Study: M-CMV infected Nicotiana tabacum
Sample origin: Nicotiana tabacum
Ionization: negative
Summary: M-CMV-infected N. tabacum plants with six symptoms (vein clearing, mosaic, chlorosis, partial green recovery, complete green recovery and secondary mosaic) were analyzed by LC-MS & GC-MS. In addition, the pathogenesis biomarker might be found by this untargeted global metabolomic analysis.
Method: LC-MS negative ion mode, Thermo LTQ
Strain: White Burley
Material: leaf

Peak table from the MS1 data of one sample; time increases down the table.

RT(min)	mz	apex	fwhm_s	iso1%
5.30	628.7	2.3e3	2	-
5.30	711.7	2.0e3	4	35
5.30	824.6	1.6e3	8	-
5.30	464.6	1.3e3	4	-
5.30	725.5	1.3e3	3	-
5.30	823.5	1.2e3	10	-
5.30	451.7	1.1e3	3	-
5.30	778.6	1.0e3	8	-
5.31	671.4	4.2e3	2	-
5.31	933.1	3.9e3	2	-
5.31	782.5	6.5e2	3	-
5.32	225.2	4.5e3	2	-
5.32	243.2	3.9e3	4	-
5.32	352.4	3.3e3	2	-
5.32	88.3	2.3e3	13	-
5.32	810.4	1.5e3	4	-
5.32	842.9	2.7e3	5	-
5.32	429.2	2.3e3	3	-
5.32	397.6	2.2e3	4	-
5.32	94.1	2.1e3	61	-
5.32	400.3	1.8e3	5	-
5.32	751.6	1.5e3	4	-
5.32	527.5	1.4e3	10	-
5.32	947.2	1.2e3	3	-
5.32	946.4	8.7e2	3	-
5.32	174.1	7.2e2	24	-
5.33	830.4	3.3e3	5	-
5.33	823.5	2.3e3	6	-
5.33	207.2	2.0e3	7	-
5.33	865.5	1.6e3	3	-
5.33	261.2	1.5e3	3	-
5.33	485.5	1.2e3	7	-
5.33	306.4	1.1e3	5	-
5.33	416.4	1.1e3	4	-
5.34	323.3	4.1e3	4	-
5.34	584.3	2.6e3	5	-
5.34	867.7	2.5e3	4	-
5.34	384.8	2.4e3	3	-
5.34	624.8	1.9e3	3	-
5.34	879.6	1.6e3	2	-
